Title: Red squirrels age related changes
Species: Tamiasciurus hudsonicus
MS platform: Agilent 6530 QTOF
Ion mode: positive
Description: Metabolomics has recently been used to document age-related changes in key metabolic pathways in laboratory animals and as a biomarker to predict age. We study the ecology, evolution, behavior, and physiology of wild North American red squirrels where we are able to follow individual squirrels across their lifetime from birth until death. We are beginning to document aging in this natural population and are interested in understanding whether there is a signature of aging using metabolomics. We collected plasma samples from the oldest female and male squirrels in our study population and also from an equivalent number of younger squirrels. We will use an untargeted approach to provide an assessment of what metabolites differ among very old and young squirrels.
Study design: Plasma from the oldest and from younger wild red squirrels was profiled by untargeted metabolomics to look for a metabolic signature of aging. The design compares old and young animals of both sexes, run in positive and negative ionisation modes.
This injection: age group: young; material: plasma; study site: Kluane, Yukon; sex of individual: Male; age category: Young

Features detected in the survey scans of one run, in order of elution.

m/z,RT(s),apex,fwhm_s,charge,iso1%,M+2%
414.776,1479,2.7e3,4,2,40,-
780.076,1479,2.7e3,3,-,-,-
381.352,1479,5.1e3,4,1,32,-
433.267,1479,3.3e3,7,2,76,-
423.769,1480,8.1e3,6,-,-,-
478.330,1480,6.1e3,3,1,20,-
363.180,1480,3.2e3,5,-,-,-
778.556,1480,2.8e3,12,1,64,-
826.564,1480,3.3e3,7,-,-,-
823.578,1481,2.9e3,6,-,-,-
591.264,1482,8.5e3,7,1,37,13
858.598,1482,5.1e3,10,-,-,-
925.513,1482,3.7e3,9,1,65,36
669.558,1483,5.8e3,6,1,55,22
718.575,1483,3.4e3,7,1,55,20
695.574,1483,3.3e3,5,1,41,-
819.057,1483,4.8e3,9,-,-,-
724.528,1484,1.5e4,4,1,44,19
816.584,1484,1.0e4,5,1,59,-
754.561,1484,5.5e3,3,1,43,-
814.573,1484,4.9e3,10,-,-,-
815.575,1484,4.8e3,3,-,-,-
417.771,1485,8.1e3,4,2,45,-
838.567,1485,2.4e3,10,-,-,-
832.060,1485,2.5e3,8,-,-,-
99.969,1486,8.8e3,8,-,-,-
386.762,1486,5.0e3,4,2,53,-
764.555,1486,3.8e3,4,1,57,-
823.591,1486,3.4e3,7,-,-,-
142.990,1486,3.2e3,8,-,-,-
829.593,1486,2.9e3,3,-,-,-
145.955,1486,9.8e3,8,1,9,18
424.778,1486,9.7e3,8,2,55,-
141.959,1486,8.5e3,8,-,-,-
140.995,1486,7.0e3,9,-,-,-
492.347,1486,6.3e3,5,1,38,-
605.280,1486,5.1e3,6,1,48,18
820.062,1486,4.0e3,7,1,53,-
182.972,1486,3.4e3,9,-,-,-
116.986,1486,3.1e3,8,-,-,-
492.344,1487,7.6e3,5,1,32,-
337.168,1487,5.8e3,5,-,-,-
127.957,1487,5.0e3,9,-,-,-
414.758,1487,3.7e3,5,2,48,-
101.965,1487,3.1e3,9,-,-,-
126.986,1487,2.4e3,8,-,-,-
800.566,1487,5.5e3,5,2,92,-
700.529,1487,4.0e3,4,1,43,-
167.010,1487,3.1e3,7,-,-,-
413.759,1487,3.0e3,6,2,54,-
874.535,1487,2.3e3,7,-,-,-
798.057,1488,7.9e3,4,-,-,-
173.961,1488,4.0e3,9,-,-,-
730.540,1488,3.9e3,5,-,-,-
159.983,1488,3.1e3,8,-,-,-
813.595,1489,8.0e3,6,-,-,-
506.360,1489,4.1e3,5,1,40,-
433.768,1489,3.1e3,8,2,59,-
420.756,1489,9.4e3,5,2,54,-
816.566,1489,7.3e3,3,2,71,-
619.294,1489,4.0e3,5,1,49,-
813.050,1489,4.0e3,10,1,76,-
825.558,1489,3.8e3,7,2,84,-
788.585,1489,3.2e3,3,-,-,-
504.345,1490,3.1e3,5,1,36,-
828.559,1490,2.9e3,11,-,-,-
422.258,1490,2.6e3,5,2,69,-
829.564,1490,2.6e3,4,2,70,-
856.582,1490,1.5e4,11,1,53,-
742.543,1490,9.1e3,3,1,47,-
403.773,1490,4.8e3,5,1,21,-
805.572,1490,4.8e3,4,-,-,-
436.777,1490,3.3e3,8,2,72,-
837.589,1490,3.0e3,4,-,-,-
792.053,1491,6.1e3,4,1,52,-
795.056,1491,4.2e3,3,-,-,-
801.050,1491,3.5e3,7,2,93,-
751.548,1492,4.0e3,4,-,-,-
767.575,1492,3.0e3,8,-,-,-
781.058,1495,4.6e3,7,-,-,-
788.043,1495,3.1e3,7,-,-,-
788.546,1496,1.1e4,6,2,75,-
421.269,1496,5.0e3,7,2,66,-
771.572,1496,4.9e3,6,2,89,-
718.540,1496,4.8e3,5,1,53,19
407.757,1496,4.6e3,9,2,61,-
391.778,1496,2.8e3,8,-,-,-
702.544,1496,2.7e3,4,-,-,-
339.183,1496,9.4e3,8,1,23,42
801.564,1496,2.9e3,3,2,66,-
591.262,1497,6.6e3,8,1,45,14
726.543,1497,4.6e3,4,1,57,16
805.573,1497,4.1e3,8,-,-,-
802.571,1497,3.8e3,7,1,70,-
901.519,1497,2.3e3,8,1,70,26
733.622,1497,1.0e4,5,1,59,19
758.576,1497,7.3e3,7,1,51,-
127.957,1497,4.8e3,7,-,-,-
101.965,1497,3.6e3,7,-,-,-
159.983,1497,2.9e3,7,-,-,-
142.990,1497,2.7e3,7,-,-,-
806.055,1497,2.6e3,4,1,68,-
755.601,1497,2.6e3,5,-,-,-
145.954,1498,8.7e3,7,-,-,-
817.063,1498,8.3e3,5,-,-,-
819.581,1498,6.0e3,5,-,-,-
820.072,1498,5.2e3,5,-,-,-
825.564,1498,4.5e3,5,-,-,-
173.961,1498,3.7e3,8,-,-,-
797.067,1498,3.1e3,5,-,-,-
850.554,1498,2.7e3,7,1,69,-
738.543,1498,3.8e3,4,1,44,-
826.052,1498,3.4e3,7,2,124,-
416.779,1499,8.7e3,5,2,55,-
506.360,1499,8.3e3,8,-,-,-
842.568,1499,3.3e3,6,2,90,-
426.768,1499,2.6e3,6,2,48,-
99.969,1499,7.9e3,7,-,-,-
748.586,1499,5.1e3,6,1,41,-
834.073,1499,4.8e3,4,-,-,-
445.764,1499,4.8e3,4,2,57,-
425.769,1499,4.5e3,5,2,54,-
385.165,1499,3.5e3,4,-,-,-
444.764,1499,3.3e3,4,2,51,-
446.767,1499,2.9e3,3,2,48,-
167.010,1499,2.5e3,7,-,-,-
853.571,1500,7.2e3,4,2,96,-
140.995,1500,6.6e3,7,-,-,-
619.293,1500,4.8e3,7,1,48,-
863.059,1500,2.9e3,4,2,151,-
141.959,1500,8.7e3,7,-,-,-
186.981,1500,8.0e3,7,1,15,17
814.553,1500,7.4e3,3,1,55,-
838.603,1500,5.5e3,4,-,-,-
182.971,1500,3.3e3,7,-,-,-
116.985,1500,3.1e3,7,-,-,-
507.360,1500,3.0e3,7,-,-,-
732.588,1500,2.4e3,6,-,-,-
774.598,1501,9.1e3,4,1,53,21
767.600,1501,6.1e3,4,-,-,-
844.574,1501,5.2e3,5,1,71,-
752.558,1501,3.4e3,5,1,59,-
412.777,1501,1.5e4,3,2,56,-
822.597,1501,1.4e4,6,1,52,25
820.581,1501,1.1e4,6,1,67,-
841.567,1501,3.3e3,6,2,96,-
404.779,1501,3.1e3,4,2,43,-
617.280,1501,2.6e3,4,1,45,-
750.546,1501,2.6e3,3,1,54,-
504.344,1502,5.9e3,4,-,-,-
830.569,1502,5.4e3,7,-,-,-
821.069,1502,3.8e3,5,1,66,-
827.057,1502,3.8e3,7,2,75,-
806.068,1502,3.5e3,3,1,47,-
827.555,1502,3.4e3,5,2,69,-
790.598,1502,2.6e3,3,-,-,-
818.070,1502,7.0e3,3,1,39,-
839.058,1502,3.8e3,6,1,65,26
433.764,1502,3.6e3,4,2,72,-
361.167,1502,3.3e3,4,1,24,39
829.569,1503,8.0e3,5,2,104,-
768.555,1506,1.1e4,5,1,61,-
815.061,1512,6.8e3,8,2,82,-
726.544,1513,8.0e3,4,1,49,-
766.539,1513,7.9e3,5,1,50,-
785.048,1513,3.0e3,4,-,-,-
798.087,1513,2.6e3,7,1,46,-
817.577,1513,6.4e3,4,2,92,-
770.602,1513,4.6e3,5,-,-,-
825.611,1513,4.4e3,4,-,-,-
827.064,1513,3.8e3,9,-,-,-
826.583,1513,3.1e3,6,-,-,-
782.594,1514,1.2e4,6,1,51,-
420.764,1514,4.4e3,8,2,54,-
821.077,1514,3.4e3,11,-,-,-
720.591,1514,1.1e4,5,1,48,13
424.777,1514,7.6e3,10,2,54,-
337.168,1514,7.1e3,10,1,22,-
421.764,1514,6.6e3,9,2,55,-
434.274,1514,5.2e3,9,-,-,-
830.582,1514,4.7e3,9,2,88,-
772.618,1514,2.3e3,3,-,-,-
839.614,1515,5.6e3,6,-,-,-
761.590,1515,4.0e3,10,-,-,-
422.763,1515,3.3e3,10,2,50,-
742.574,1515,3.1e3,5,1,54,-
888.531,1515,2.9e3,12,1,57,-
438.290,1515,2.8e3,3,2,39,-
840.070,1515,2.7e3,6,-,-,-
746.586,1515,2.4e3,4,-,-,-
827.572,1516,4.0e3,10,2,84,-
804.575,1516,3.7e3,12,-,-,-
807.578,1516,3.6e3,15,2,49,-
870.560,1516,3.5e3,10,1,55,27
834.080,1516,3.2e3,14,-,-,-
802.590,1517,5.5e3,7,-,-,-
819.079,1517,5.3e3,8,1,48,-
406.778,1517,1.4e4,5,2,47,-
758.596,1517,1.3e4,7,1,56,64
799.579,1517,7.2e3,5,2,73,-
